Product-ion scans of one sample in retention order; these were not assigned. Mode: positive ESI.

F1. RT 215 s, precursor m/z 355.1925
199.103 14
265.910 17
289.071 17
319.070 47
329.067 14
337.078 100
339.101 18
352.677 73
353.174 20

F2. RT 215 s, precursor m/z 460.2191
83.086 9
84.083 5
126.090 9
281.096 16
282.099 5
299.103 100
300.105 33
317.113 90
318.115 26
446.320 16

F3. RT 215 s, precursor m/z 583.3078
301.114 44
407.032 41
434.197 37
525.284 100

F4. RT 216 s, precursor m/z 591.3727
87.045 10
89.060 84
117.090 5
131.069 7
133.087 100
134.092 5
175.096 8
177.112 27
221.141 5

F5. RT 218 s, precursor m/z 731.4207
731.402 100

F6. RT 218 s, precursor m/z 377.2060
101.060 18
128.071 17
199.054 28
221.132 21
311.041 18
321.153 19
352.674 20
374.189 18
374.691 100
375.190 67

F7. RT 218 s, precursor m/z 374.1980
143.118 37
233.103 29
248.996 28
263.081 34
264.850 29
307.106 32
349.181 26
352.177 100
352.672 70
353.061 27

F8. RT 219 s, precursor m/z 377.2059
121.065 11
235.066 11
251.086 11
276.888 12
374.189 37
374.687 100
375.181 21

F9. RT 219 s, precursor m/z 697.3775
145.053 100
307.095 93

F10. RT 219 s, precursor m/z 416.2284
160.078 6
227.121 5
243.054 4
255.113 42
256.114 8
273.123 100
274.128 18

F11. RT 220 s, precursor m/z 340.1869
132.079 39
133.087 38
144.081 41
155.056 36
159.091 100
251.127 60
313.210 27
337.173 33
337.674 38
338.173 50

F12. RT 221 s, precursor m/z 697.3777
242.153 88
622.025 100
666.939 83

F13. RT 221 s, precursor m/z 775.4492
157.084 100
175.098 37
177.113 36
622.025 40
705.973 30

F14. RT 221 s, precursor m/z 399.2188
115.959 17
133.971 23
305.161 17
349.180 17
375.194 17
381.115 15
396.170 16
396.205 67
396.702 100
397.204 37

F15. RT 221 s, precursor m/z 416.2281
126.091 7
131.036 5
227.113 5
255.114 54
256.114 7
273.125 100
274.125 27
300.137 5

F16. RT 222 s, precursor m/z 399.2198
72.937 11
89.062 14
115.962 12
207.052 14
299.143 13
374.194 10
396.201 53
396.701 100
397.210 19
397.706 12

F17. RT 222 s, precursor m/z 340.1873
157.080 81
159.089 93
165.019 73
196.090 98
233.070 84
251.039 74
253.111 100
310.175 83
314.883 81
337.674 97

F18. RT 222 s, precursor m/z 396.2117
70.067 38
120.082 100
133.085 58
210.125 32
307.105 37
321.159 33
343.657 36
352.170 49
374.187 78
381.116 37

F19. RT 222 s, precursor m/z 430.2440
227.119 5
255.115 32
256.116 6
273.125 100
274.126 24

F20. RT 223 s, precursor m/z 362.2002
89.060 45
90.066 18
95.086 20
129.067 21
133.085 35
203.072 20
249.033 20
279.093 24
287.102 27
359.687 100

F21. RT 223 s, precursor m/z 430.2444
255.113 32
256.121 6
273.124 100
274.127 26

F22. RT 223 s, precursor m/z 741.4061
278.889 93
384.236 87
544.194 100
694.248 83

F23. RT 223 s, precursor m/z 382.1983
166.051 90
192.102 75
197.100 64
295.174 64
308.153 100
331.228 91

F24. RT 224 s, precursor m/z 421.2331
89.060 10
361.188 11
393.207 10
396.202 18
396.697 11
405.112 10
418.215 68
418.718 100
419.214 28
419.714 17

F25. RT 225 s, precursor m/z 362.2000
89.061 83
144.070 66
196.084 77
252.943 56
338.909 56
359.687 100
360.185 97

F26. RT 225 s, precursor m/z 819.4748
150.039 81
324.169 87
446.958 91
606.914 84
622.035 100

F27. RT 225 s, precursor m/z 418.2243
133.088 39
172.092 38
255.113 60
270.096 31
273.122 100
294.125 32
330.163 44
338.114 32
393.212 44
396.706 58

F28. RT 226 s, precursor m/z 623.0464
393.972 20
413.977 11
415.974 15
455.987 21
457.980 8
475.993 18
477.990 36
540.007 100
541.009 11
558.016 32

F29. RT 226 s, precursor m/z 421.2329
89.059 46
133.088 37
145.088 26
215.123 23
349.185 24
374.691 25
418.214 84
418.717 100
419.145 24
419.225 44

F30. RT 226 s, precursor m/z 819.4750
657.979 100

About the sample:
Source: Homo sapiens
MS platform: maXis
Study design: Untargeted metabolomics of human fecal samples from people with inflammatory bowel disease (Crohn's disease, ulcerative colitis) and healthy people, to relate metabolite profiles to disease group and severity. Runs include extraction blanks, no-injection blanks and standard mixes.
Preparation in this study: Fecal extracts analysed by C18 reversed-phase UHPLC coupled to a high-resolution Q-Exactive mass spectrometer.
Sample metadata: material: feces; clinical group: ulcerative colitis
Data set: IBD Severity Part 2 Human Samples
Keywords: Human, IBD, Fecal, Serum
